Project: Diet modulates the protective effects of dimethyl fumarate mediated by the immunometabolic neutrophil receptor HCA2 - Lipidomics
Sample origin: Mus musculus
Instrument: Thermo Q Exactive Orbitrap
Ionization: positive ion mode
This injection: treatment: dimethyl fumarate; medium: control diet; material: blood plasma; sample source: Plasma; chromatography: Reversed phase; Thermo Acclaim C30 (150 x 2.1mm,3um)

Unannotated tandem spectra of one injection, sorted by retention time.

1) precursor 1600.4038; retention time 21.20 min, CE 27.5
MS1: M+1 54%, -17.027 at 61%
strong (>30%): 133.5015 136.8688 170.4032 180.6035 182.7177 238.7081 825.6679 874.4514

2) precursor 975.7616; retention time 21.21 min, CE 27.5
strong (>30%): 91.9518 234.1510 907.7816
medium (5-30%): 78.9426

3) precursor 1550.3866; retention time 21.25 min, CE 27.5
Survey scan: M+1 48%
strong (>30%): 577.5231 578.5275 603.5355 604.5417
medium (5-30%): 109.1011 130.6101 132.2456 152.2477 421.7095 526.3592 575.5007 579.5288 580.5505 689.8420 1447.5697

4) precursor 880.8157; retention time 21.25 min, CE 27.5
strong (>30%): 67.0547 71.0859 81.0701 91.9493 91.9553 95.0858 96.0893 109.1015 578.5180 579.5256 580.5283 581.5361 605.5364 606.5417
medium (5-30%): 69.0703 83.0855 85.1012 111.1177

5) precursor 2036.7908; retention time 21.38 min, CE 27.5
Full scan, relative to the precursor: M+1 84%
strong (>30%): 369.3527
medium (5-30%): 147.1173 161.1330 243.2115 370.3560
weak (<5%): 149.1330 175.1487 189.1646 203.1806 215.1799 233.2266 257.2261 259.2426 287.2740

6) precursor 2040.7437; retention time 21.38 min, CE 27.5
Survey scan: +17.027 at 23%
strong (>30%): 327.2305 695.5765
medium (5-30%): 696.5795
weak (<5%): 328.2337 369.3529

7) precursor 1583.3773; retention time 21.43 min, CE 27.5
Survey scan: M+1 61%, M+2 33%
strong (>30%): 909.7917 910.7979
medium (5-30%): 390.1935 538.6251 551.1092 571.6362 577.5231 605.5477 606.5480 625.8294 627.5375 628.5405 883.7669 1022.0702 1276.1824
weak (<5%): 234.6307 255.2503 287.0618

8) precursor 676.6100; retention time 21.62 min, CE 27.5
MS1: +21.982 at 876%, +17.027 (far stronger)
strong (>30%): 81.0703 86.1180 91.9538 95.0858 109.1018 123.1174 217.2481 264.1139 309.2131 511.8612 669.6260
medium (5-30%): 52.0142 93.9543 125.1440

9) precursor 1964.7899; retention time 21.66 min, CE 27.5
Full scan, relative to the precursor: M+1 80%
strong (>30%): 369.3527
medium (5-30%): 135.1172 147.1173 161.1330 175.1487 243.2113 370.3559
weak (<5%): 149.1329 189.1646 203.1799 215.1804 233.2270 257.2271 259.2426 287.2742

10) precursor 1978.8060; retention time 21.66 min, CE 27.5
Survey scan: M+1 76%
strong (>30%): 369.3526 383.3684
medium (5-30%): 147.1173 149.1330 161.1330 175.1487 189.1646 203.1806 215.1800 243.2115 257.2276 370.3562 384.3716
weak (<5%): 229.1960 233.2262 247.2431 259.2435 287.2742

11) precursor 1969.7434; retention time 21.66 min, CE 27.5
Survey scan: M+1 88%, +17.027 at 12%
strong (>30%): 303.2303 671.5763
medium (5-30%): 369.3528 672.5793
weak (<5%): 370.3564

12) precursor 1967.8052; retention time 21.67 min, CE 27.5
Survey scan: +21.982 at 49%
strong (>30%): 369.3526 370.3560
medium (5-30%): 135.1172 147.1175 149.1325 161.1330 175.1485 189.1639 203.1803 243.2121 371.3618 383.3686
weak (<5%): 215.1802 229.1961 233.2263 257.2269 273.2583 384.3724

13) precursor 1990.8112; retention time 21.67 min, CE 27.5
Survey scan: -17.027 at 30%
strong (>30%): 369.3526 383.3683
medium (5-30%): 147.1174 149.1325 161.1334 175.1484 215.1798 243.2118 257.2276 259.2435 370.3567
weak (<5%): 189.1643 203.1805 247.2429 273.2593 732.8696 1773.5500 1892.3997

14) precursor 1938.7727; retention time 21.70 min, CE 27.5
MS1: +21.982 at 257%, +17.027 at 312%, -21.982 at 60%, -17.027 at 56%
strong (>30%): 369.3530
medium (5-30%): 135.1171 137.0560 231.2380 246.7724 409.9145 657.5738 779.3765 1063.1034 1244.6128

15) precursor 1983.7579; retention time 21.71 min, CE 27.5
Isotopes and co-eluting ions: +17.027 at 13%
strong (>30%): 303.2304 671.5761 685.5936
medium (5-30%): 147.1171 161.1326 369.3516 370.3585 383.3687 384.3703 397.3850 398.3873 672.5787 686.5967
weak (<5%): 149.1332 175.1493 398.4978 698.6015 1580.3036

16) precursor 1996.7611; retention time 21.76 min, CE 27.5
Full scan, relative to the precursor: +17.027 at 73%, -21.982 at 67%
strong (>30%): 303.2307 397.3864 671.5781
medium (5-30%): 147.1176 161.1332 369.3536 370.3560 383.3692 384.3721 398.3870 426.7932 630.2682 685.5950 695.5702 699.6096 865.8842 1077.4894 1696.5930

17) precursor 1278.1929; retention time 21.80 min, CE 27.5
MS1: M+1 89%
strong (>30%): 91.9510 369.3513 370.3571
medium (5-30%): 118.0965 135.1174 306.2299 868.5546 986.0546 1036.0815

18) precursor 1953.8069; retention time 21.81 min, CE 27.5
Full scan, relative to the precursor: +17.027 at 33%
strong (>30%): 369.3531 370.3552
medium (5-30%): 161.1324 175.1471 239.3782 307.0702 371.3611 374.1441 426.9576

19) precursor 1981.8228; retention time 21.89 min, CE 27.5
strong (>30%): 369.3526 370.3560 371.3591 673.5919
medium (5-30%): 147.1173 148.1208 149.1331 161.1330 162.1365 175.1488 189.1651 203.1804 243.2120 257.2265 305.2458 312.2896 372.3642 680.6357

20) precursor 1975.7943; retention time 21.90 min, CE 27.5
strong (>30%): 305.2460 369.3527 673.5918
medium (5-30%): 147.1173 161.1331 370.3559 371.3590 674.5955
weak (<5%): 175.1490 215.1801 243.2115

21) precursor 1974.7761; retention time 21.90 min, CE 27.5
strong (>30%): 305.2460 369.3526 370.3560 371.3590 673.5919
medium (5-30%): 147.1173 149.1331 161.1330 175.1490 215.1799 233.2268 243.2119 244.2147 259.2426
weak (<5%): 148.1201 229.1960 287.2740 372.3642

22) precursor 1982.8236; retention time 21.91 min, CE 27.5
strong (>30%): 305.2458 369.3527 673.5917 680.6356
medium (5-30%): 147.1173 161.1328 312.2896 370.3556 371.3593 674.5955 681.6387
weak (<5%): 149.1324 175.1483 215.1793 243.2111

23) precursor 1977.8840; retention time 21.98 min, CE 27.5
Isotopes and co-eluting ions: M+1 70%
strong (>30%): 369.3528
medium (5-30%): 147.1173 161.1331 175.1488 243.2117 305.2475 370.3564 673.5928 674.5947
weak (<5%): 149.1329 189.1645 203.1799 215.1799 233.2267 257.2280 259.2439 287.2752 675.6024

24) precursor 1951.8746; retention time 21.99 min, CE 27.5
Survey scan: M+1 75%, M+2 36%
strong (>30%): 369.3528
medium (5-30%): 135.1173 147.1173 161.1330 175.1487 243.2116 305.2459 370.3561 673.5917 674.5952
weak (<5%): 149.1328 189.1642 203.1801 215.1801 233.2273 259.2430 287.2739 675.5986

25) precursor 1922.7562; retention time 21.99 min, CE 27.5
strong (>30%): 305.2459 673.5914 674.5951
medium (5-30%): 279.2301 369.3527 370.3562 647.5763 648.5778
weak (<5%): 147.1173 161.1328 306.2488 371.3593

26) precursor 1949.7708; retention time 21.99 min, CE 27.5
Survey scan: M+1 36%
strong (>30%): 305.2461 673.5920
medium (5-30%): 369.3526 370.3555 674.5947
weak (<5%): 147.1174 161.1323 306.2492 371.3622 647.5766

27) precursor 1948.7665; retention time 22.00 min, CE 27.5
strong (>30%): 305.2462 369.3527 370.3560 673.5916
medium (5-30%): 135.1169 147.1174 161.1329 371.3603 672.5816
weak (<5%): 149.1326 175.1481 189.1636 215.1808 243.2117 259.2430 369.3067 647.5757

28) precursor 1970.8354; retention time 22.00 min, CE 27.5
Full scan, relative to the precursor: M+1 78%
strong (>30%): 369.3528
medium (5-30%): 147.1172 161.1328 259.2426 370.3557 680.6339 687.6114
weak (<5%): 149.1329 175.1479 189.1640 203.1794 215.1796 233.2273 243.2111

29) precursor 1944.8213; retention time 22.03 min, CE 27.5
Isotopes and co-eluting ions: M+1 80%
strong (>30%): 369.3527
medium (5-30%): 135.1172 147.1172 161.1331 175.1488 243.2117 370.3557
weak (<5%): 149.1329 189.1643 203.1800 215.1808 233.2274 257.2272 259.2420 287.2741 680.6321

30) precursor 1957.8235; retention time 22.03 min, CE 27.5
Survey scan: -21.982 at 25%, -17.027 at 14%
strong (>30%): 369.3525 383.3680 673.5939 680.6354
medium (5-30%): 135.1166 147.1173 149.1325 161.1325 189.1639 203.1807 215.1798 243.2106 305.2462 312.2898 313.2928 370.3545 674.5958 681.6401

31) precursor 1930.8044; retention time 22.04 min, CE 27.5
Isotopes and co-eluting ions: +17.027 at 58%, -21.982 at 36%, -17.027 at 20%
strong (>30%): 312.2901 680.6355
medium (5-30%): 135.1175 279.2312 369.3520 370.3584 647.5784 648.5830 681.6381
weak (<5%): 147.1173 161.1331 243.2128 383.3689 500.1114 524.4240 1117.8059 1258.4327 1816.1621

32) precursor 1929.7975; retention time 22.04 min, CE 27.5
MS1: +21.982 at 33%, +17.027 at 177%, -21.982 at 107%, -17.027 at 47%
strong (>30%): 312.2907 369.3520 370.3555 680.6359
medium (5-30%): 135.1170 147.1171 192.2307 236.8606 261.2541 266.3634 279.2292 371.3619 608.7946 647.5720 676.6078 679.6293 857.2438 1014.1364

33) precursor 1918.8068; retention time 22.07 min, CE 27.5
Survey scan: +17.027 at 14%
strong (>30%): 369.3527
medium (5-30%): 135.1173 147.1171 161.1330 175.1488 243.2114 370.3561
weak (<5%): 149.1330 189.1640 203.1802 215.1803 233.2274 257.2270 259.2431 287.2756

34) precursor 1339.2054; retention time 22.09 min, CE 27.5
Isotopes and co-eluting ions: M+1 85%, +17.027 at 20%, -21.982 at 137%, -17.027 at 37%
strong (>30%): 135.1167 161.1326 189.1577 305.2452 369.3527 389.0338 673.5925 674.5954 687.6058 688.6072 745.4568 1049.7454

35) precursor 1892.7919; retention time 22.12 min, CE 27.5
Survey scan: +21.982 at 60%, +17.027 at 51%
strong (>30%): 369.3533
medium (5-30%): 147.1163 161.1331 279.9833 328.4650 370.3565 377.2043 1742.6073 1847.2396
weak (<5%): 135.1166 175.1475 207.3733 221.2188

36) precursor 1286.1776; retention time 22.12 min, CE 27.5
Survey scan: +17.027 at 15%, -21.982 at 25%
strong (>30%): 91.9510 279.2304 293.2471 369.3510 647.5786 661.5906
medium (5-30%): 214.7773 217.9715 371.3549 470.5680 651.4847 813.9659 906.3994 1046.6849

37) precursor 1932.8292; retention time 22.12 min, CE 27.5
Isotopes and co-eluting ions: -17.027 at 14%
strong (>30%): 369.3531
medium (5-30%): 135.1170 147.1171 149.1331 161.1328 175.1485 243.2121 257.2293 370.3569 383.3699 480.6321 680.6408 686.3997 1053.6796 1181.4692 1323.4547 1500.0159 1829.7786

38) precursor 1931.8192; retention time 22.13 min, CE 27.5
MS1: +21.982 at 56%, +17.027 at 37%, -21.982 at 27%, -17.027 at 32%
strong (>30%): 369.3535
medium (5-30%): 136.7064 147.1163 161.1315 174.1625 232.3836 292.8040 312.2908 346.7714 383.3712 554.7014 680.6404 681.6420 1420.4795 1815.6798

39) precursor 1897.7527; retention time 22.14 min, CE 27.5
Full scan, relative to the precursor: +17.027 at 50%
strong (>30%): 233.6695 279.2331 319.7760 647.5753 683.8578

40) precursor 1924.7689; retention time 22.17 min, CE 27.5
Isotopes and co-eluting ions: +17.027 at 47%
strong (>30%): 228.6749 262.1907 279.2307 293.2502 298.2331 311.8773 369.3536 393.1578 647.5780 673.5949 675.6100

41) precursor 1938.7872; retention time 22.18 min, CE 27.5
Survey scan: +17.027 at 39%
strong (>30%): 210.9896 262.0135 305.2457 369.3514 661.5972 673.5870 954.9445 1186.2639

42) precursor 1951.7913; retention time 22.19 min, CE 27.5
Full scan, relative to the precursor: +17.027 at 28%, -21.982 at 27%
strong (>30%): 345.2800 369.3516 673.5925 901.5573 1013.4875 1060.5223 1211.8628
medium (5-30%): 169.6594 170.6287 182.6021 194.3036 201.4044 209.3297

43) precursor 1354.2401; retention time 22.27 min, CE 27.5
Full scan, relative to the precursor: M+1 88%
strong (>30%): 333.2774 701.6242
medium (5-30%): 211.7929 299.2925 369.3540

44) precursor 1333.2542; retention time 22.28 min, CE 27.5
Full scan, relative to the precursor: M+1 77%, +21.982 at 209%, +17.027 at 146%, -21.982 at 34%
strong (>30%): 188.8861 197.9795 230.2546 248.0687 312.2899 369.3513 532.7660 680.6340

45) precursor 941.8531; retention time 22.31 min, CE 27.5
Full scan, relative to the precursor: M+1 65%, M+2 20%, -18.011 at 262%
strong (>30%): 91.9528 941.8444
medium (5-30%): 176.0016 177.8144 200.8461 266.1481 590.7138 685.6086 756.9935 757.1224

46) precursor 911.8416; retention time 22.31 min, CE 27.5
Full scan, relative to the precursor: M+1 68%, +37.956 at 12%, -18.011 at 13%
strong (>30%): 911.8401
medium (5-30%): 71.0857 91.9491 101.0336 161.0726

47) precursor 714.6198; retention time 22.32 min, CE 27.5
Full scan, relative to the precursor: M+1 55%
strong (>30%): 91.9517 115.1527
medium (5-30%): 74.0744 80.0941 107.0696 255.2135 336.7040 510.0201

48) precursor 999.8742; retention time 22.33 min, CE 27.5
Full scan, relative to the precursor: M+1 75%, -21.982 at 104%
strong (>30%): 91.9498 999.8660
medium (5-30%): 91.9550 140.9740 379.8017 501.9103 853.6429

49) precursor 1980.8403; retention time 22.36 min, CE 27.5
strong (>30%): 307.2615 675.6068
medium (5-30%): 369.3528 370.3572 676.6111 716.6387
weak (<5%): 161.1327 308.2646 674.6013

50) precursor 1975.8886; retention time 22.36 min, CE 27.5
strong (>30%): 369.3526
medium (5-30%): 147.1172 161.1331 243.2117 370.3561
weak (<5%): 149.1330 175.1484 189.1649 203.1800 215.1804 233.2272 257.2274 259.2425 287.2734 671.5753

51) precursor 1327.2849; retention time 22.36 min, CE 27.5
strong (>30%): 91.9506 305.2451 307.2615 369.3534 370.3561 371.3593 673.5891 674.5912
medium (5-30%): 139.9242 161.1327 175.0049 569.1033 928.0040 1092.4744 1250.4771

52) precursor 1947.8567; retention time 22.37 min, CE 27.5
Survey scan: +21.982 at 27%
strong (>30%): 369.3511
medium (5-30%): 144.7826 147.1170 152.6024 156.2690 163.4976 180.7498 260.3156 286.3069 304.9032 370.3553 409.0719 876.4496

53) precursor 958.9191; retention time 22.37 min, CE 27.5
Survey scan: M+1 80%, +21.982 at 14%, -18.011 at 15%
strong (>30%): 71.0858 91.9501
medium (5-30%): 73.8991 89.9692 98.9630 152.8745 184.0738 291.7646 401.0437

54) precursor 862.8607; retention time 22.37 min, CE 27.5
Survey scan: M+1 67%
strong (>30%): 71.0857 83.0858 85.1020 91.9510 95.0859 97.1017 563.5828

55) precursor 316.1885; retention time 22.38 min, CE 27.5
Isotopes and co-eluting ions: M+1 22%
strong (>30%): 316.1893
medium (5-30%): 91.9538 260.1277
weak (<5%): 138.1264 153.1441 251.8194

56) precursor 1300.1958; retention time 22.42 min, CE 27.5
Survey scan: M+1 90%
strong (>30%): 91.9498
medium (5-30%): 356.3679 554.0809 618.9797 675.6070

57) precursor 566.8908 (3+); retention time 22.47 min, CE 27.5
strong (>30%): 139.0864 153.6735 157.3116 183.9493 190.7431 223.3098 226.9530 307.2982 463.9501 683.7180 762.2170 1008.9163 1572.8241

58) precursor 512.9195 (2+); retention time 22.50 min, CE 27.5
strong (>30%): 85.1060 91.9491 91.9546 206.2049 267.6889 358.4468 377.2247 484.2289 519.1608

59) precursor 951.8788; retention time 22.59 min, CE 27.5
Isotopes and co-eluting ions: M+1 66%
strong (>30%): 951.8765
medium (5-30%): 71.0859 85.1015 91.9483 91.9542 99.1176 112.0609 272.2817 469.7024

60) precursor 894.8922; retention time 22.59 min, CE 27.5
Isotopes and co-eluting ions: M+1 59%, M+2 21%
strong (>30%): 71.0860 85.1014 91.9505 231.8270 665.9750 812.4554 890.4598
medium (5-30%): 796.2532

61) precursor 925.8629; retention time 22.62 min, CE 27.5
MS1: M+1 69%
strong (>30%): 925.8668
medium (5-30%): 74.8890 82.8947 91.9491 164.1971 270.8990 283.8816 340.3076 417.3393 497.1902

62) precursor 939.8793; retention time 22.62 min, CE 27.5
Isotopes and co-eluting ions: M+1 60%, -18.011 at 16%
strong (>30%): 91.9492 939.8752
medium (5-30%): 78.9146 96.1308 130.0711 172.9783 234.8692 247.1298 462.7155 846.8563 858.5829

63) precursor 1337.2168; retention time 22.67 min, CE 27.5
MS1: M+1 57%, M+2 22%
strong (>30%): 181.7953 497.0584 866.9762 881.7326 923.2223

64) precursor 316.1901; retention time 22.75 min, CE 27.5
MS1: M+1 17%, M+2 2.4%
strong (>30%): 316.1894
medium (5-30%): 91.9524 256.2646
weak (<5%): 260.1262

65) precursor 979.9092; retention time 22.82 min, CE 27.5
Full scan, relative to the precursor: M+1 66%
strong (>30%): 979.9048
medium (5-30%): 85.1015 91.9522 149.0735

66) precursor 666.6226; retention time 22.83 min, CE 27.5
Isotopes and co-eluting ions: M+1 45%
strong (>30%): 57.7964 65.4618 85.9730 86.3306 91.9480 91.9532
medium (5-30%): 66.1375

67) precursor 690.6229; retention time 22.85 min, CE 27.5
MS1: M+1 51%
strong (>30%): 64.0378 91.9511 110.9456 329.2238 525.2197 580.0204

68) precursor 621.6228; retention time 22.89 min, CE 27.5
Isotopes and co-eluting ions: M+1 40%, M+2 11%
strong (>30%): 57.0703 71.0858 74.9810 85.1013 91.9485 91.9543 529.9471

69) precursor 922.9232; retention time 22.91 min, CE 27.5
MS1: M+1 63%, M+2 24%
strong (>30%): 71.0859 91.9528
medium (5-30%): 78.9639 167.7911 313.1220 552.4019 584.3537

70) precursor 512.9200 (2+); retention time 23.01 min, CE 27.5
strong (>30%): 73.4530 91.9383 91.9518 104.0535 110.7296 135.6940 263.5073 462.8247 907.7817

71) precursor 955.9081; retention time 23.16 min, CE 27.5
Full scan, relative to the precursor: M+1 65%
strong (>30%): 91.9528 955.9139
medium (5-30%): 75.0754 172.0298 178.0031 719.2911

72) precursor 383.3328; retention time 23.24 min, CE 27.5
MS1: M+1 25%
strong (>30%): 383.3317
medium (5-30%): 81.0701
weak (<5%): 52.9418 91.9507 95.0867 102.8959 213.0654

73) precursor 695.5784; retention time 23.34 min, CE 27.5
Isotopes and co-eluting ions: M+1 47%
strong (>30%): 91.9507 327.2291 528.2798 587.3466
medium (5-30%): 114.0694 375.3357 464.4126

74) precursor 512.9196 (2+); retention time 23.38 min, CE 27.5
strong (>30%): 91.9509 98.4193 111.7651 129.6499 150.5311 174.5240 344.6897 598.2076
medium (5-30%): 71.3151
